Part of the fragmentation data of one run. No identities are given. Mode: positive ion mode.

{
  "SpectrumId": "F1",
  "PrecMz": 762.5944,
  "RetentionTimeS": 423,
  "MZ": [97.1006, 124.9960, 184.0726, 185.0725, 203.0390, 217.0500, 262.9016, 268.7971, 274.2277, 325.1494, 401.0955, 407.2859, 415.2069, 433.2204, 463.2309, 477.2268, 506.0984, 696.6555],
  "intensity": [129, 118, 999, 139, 90, 96, 92, 118, 90, 108, 106, 113, 106, 92, 92, 106, 102, 97]
}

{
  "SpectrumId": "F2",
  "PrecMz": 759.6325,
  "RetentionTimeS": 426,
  "MZ": [164.9270, 184.0723, 292.1896, 307.2305, 311.1558, 371.1688, 409.3828, 416.1879, 417.2551, 427.1558, 437.2764, 451.0294, 463.2696, 489.1600, 499.1642, 524.2216, 626.6851, 661.6038],
  "intensity": [97, 999, 88, 93, 95, 86, 127, 91, 127, 104, 115, 99, 91, 91, 91, 108, 120, 111]
}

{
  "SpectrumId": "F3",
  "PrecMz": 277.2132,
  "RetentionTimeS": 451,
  "MZ": [47.0064, 107.0470, 108.9621, 117.0672, 121.0273, 122.0795, 145.1028, 148.9545, 149.0229, 150.0219, 150.1091, 201.0460, 219.0606, 221.0924],
  "intensity": [52, 41, 50, 41, 172, 54, 46, 55, 999, 104, 42, 52, 45, 45]
}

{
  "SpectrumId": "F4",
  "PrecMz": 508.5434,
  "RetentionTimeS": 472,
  "MZ": [96.0769, 125.0693, 173.0848, 183.1223, 201.1260, 256.2625, 271.1585, 284.2924, 285.2989, 313.1364, 315.1963, 316.2007, 321.2430, 327.2281, 340.1912, 367.3298, 492.5333, 508.5443],
  "intensity": [165, 126, 139, 169, 150, 141, 113, 126, 117, 141, 137, 137, 167, 117, 121, 137, 115, 999]
}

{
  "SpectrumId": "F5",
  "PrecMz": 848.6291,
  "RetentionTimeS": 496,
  "MZ": [50.9045, 125.9536, 133.0862, 175.1020, 184.0727, 185.0769, 186.0790, 221.1342, 265.1657, 282.2854, 353.2869, 401.2353, 449.3048, 661.5977, 661.6316, 695.1094, 808.0045, 845.7064],
  "intensity": [73, 76, 104, 80, 999, 128, 99, 102, 132, 90, 74, 82, 77, 115, 88, 76, 105, 87]
}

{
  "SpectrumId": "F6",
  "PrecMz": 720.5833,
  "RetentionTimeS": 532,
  "MZ": [113.0966, 121.1040, 138.1341, 154.9427, 161.0819, 184.0723, 223.1334, 275.2718, 309.1283, 336.1442, 391.2709, 449.1899, 522.6335, 579.5334, 605.5500, 607.5495, 676.6064, 720.5869],
  "intensity": [159, 159, 176, 156, 167, 999, 165, 167, 185, 162, 271, 176, 179, 240, 219, 185, 205, 254]
}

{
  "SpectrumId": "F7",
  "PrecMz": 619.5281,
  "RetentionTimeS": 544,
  "MZ": [62.9781, 97.0813, 153.1275, 167.0685, 227.1759, 240.1772, 252.2947, 255.9388, 264.2681, 265.2697, 293.1340, 293.1731, 319.2199, 393.2632, 521.3323, 617.4142, 617.4650, 619.5289],
  "intensity": [158, 176, 163, 158, 176, 160, 176, 158, 999, 272, 158, 168, 158, 155, 160, 220, 160, 166]
}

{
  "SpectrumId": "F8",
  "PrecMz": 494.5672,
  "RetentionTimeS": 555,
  "MZ": [96.0869, 100.0772, 101.0770, 111.0829, 124.0867, 130.0785, 151.1146, 175.0969, 177.1361, 192.0907, 240.2695, 268.2945, 313.1078, 331.2614, 391.2684, 392.1260, 458.8145, 494.5679],
  "intensity": [104, 158, 120, 92, 101, 85, 85, 104, 88, 125, 91, 85, 91, 95, 88, 92, 92, 999]
}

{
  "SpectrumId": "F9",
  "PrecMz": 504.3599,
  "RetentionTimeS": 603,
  "MZ": [107.0511, 124.0861, 149.0660, 149.1364, 161.1324, 164.1135, 165.0877, 166.0776, 208.1091, 209.1169, 284.2856, 291.1253, 311.2606, 420.7743, 444.4025, 458.3709, 461.2902, 491.3513],
  "intensity": [759, 592, 537, 999, 500, 518, 500, 629, 546, 749, 518, 574, 527, 509, 546, 583, 518, 564]
}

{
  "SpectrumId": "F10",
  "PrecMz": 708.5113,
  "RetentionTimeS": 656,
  "MZ": [120.1000, 171.1447, 227.1964, 403.2844, 482.5307, 495.2658, 551.3300, 553.3383, 553.4225, 565.5607, 607.3893, 607.5165, 608.1241, 608.3878, 609.3936, 663.4495, 664.4581, 706.5917],
  "intensity": [143, 136, 143, 138, 154, 303, 522, 220, 145, 169, 999, 160, 165, 400, 215, 608, 386, 154]
}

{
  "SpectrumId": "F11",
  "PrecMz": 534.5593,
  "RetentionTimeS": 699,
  "MZ": [113.1326, 124.0809, 135.0768, 166.0879, 265.1430, 269.3055, 282.2826, 284.2899, 284.3426, 303.1360, 313.1116, 387.3217, 399.1747, 499.2214, 531.4393, 531.4729, 532.5447, 534.5547],
  "intensity": [586, 851, 562, 710, 500, 546, 819, 921, 539, 507, 523, 546, 523, 586, 500, 773, 999, 546]
}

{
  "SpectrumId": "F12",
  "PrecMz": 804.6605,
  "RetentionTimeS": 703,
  "MZ": [86.0956, 95.0818, 147.1186, 184.0730, 185.0739, 223.1334, 230.0694, 265.2658, 369.2482, 522.5558, 522.5935, 523.5956, 659.6000, 661.6084, 661.7255, 662.6097, 687.6223, 689.6414],
  "intensity": [63, 64, 71, 999, 113, 67, 77, 75, 78, 72, 221, 121, 122, 138, 64, 133, 100, 172]
}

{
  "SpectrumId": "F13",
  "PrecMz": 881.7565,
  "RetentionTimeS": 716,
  "MZ": [119.0503, 119.0850, 149.1271, 184.0761, 251.2725, 260.1087, 266.2584, 351.2800, 445.3239, 510.5902, 575.5075, 577.5231, 578.6478, 580.5812, 599.5027, 640.4455, 879.7368, 881.7554],
  "intensity": [153, 130, 137, 170, 146, 160, 127, 160, 139, 148, 137, 198, 130, 134, 167, 151, 544, 999]
}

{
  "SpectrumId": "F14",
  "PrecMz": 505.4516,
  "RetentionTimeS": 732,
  "MZ": [107.0905, 125.0896, 133.0998, 165.0856, 165.1648, 166.0935, 175.1521, 191.1468, 254.2876, 283.1346, 293.2036, 308.2039, 387.9097, 413.2537, 471.4741, 475.4014, 484.2623, 485.4748],
  "intensity": [714, 758, 637, 790, 702, 648, 790, 724, 999, 615, 604, 659, 593, 582, 626, 736, 648, 637]
}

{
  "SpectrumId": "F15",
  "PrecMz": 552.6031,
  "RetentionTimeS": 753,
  "MZ": [100.9758, 101.0695, 134.0920, 144.1465, 226.2565, 254.2834, 264.2632, 282.3159, 283.2652, 283.3154, 284.2936, 352.3938, 361.3195, 464.5207, 492.5404, 549.5761, 550.6257, 552.6108],
  "intensity": [78, 244, 77, 94, 153, 430, 124, 291, 125, 145, 97, 86, 80, 118, 166, 125, 999, 205]
}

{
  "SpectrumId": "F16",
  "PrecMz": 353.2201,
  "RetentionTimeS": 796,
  "MZ": [108.0883, 118.1042, 124.0856, 148.0867, 149.0705, 149.0907, 185.1076, 189.1142, 190.0982, 213.1102, 217.1878, 230.1396, 230.1875, 231.1215, 231.1436, 236.1091, 254.1362, 310.2939],
  "intensity": [65, 61, 300, 679, 126, 110, 61, 67, 102, 66, 63, 999, 70, 145, 174, 71, 113, 69]
}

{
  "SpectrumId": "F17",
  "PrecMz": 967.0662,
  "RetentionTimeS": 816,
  "MZ": [167.9480, 198.9415, 203.1524, 286.1020, 386.2234, 393.9222, 400.1287, 434.8314, 447.0908, 484.0252, 698.1569, 719.7829, 724.3177, 854.6223, 921.3988, 922.0065, 923.0111, 928.2540],
  "intensity": [80, 101, 98, 72, 101, 88, 83, 115, 82, 87, 75, 72, 83, 75, 90, 999, 231, 74]
}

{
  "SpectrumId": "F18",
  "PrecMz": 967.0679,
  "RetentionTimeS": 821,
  "MZ": [209.9717, 252.8911, 319.3438, 324.9094, 331.9231, 757.9540, 762.0806, 793.1541, 800.2348, 842.3586, 867.8704, 880.0819, 892.1590, 898.7259, 922.0120, 923.0123, 924.0046, 944.5438],
  "intensity": [115, 117, 120, 151, 117, 139, 134, 165, 124, 160, 148, 122, 203, 117, 999, 485, 131, 143]
}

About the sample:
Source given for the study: Pseudomonas aeruginosa group
Mass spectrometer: maXis
Study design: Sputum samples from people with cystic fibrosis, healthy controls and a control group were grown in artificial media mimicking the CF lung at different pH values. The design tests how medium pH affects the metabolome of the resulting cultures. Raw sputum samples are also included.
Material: sputum culture in artificial CF medium
Setting: pH 8
Title: WinCF pH Experiments
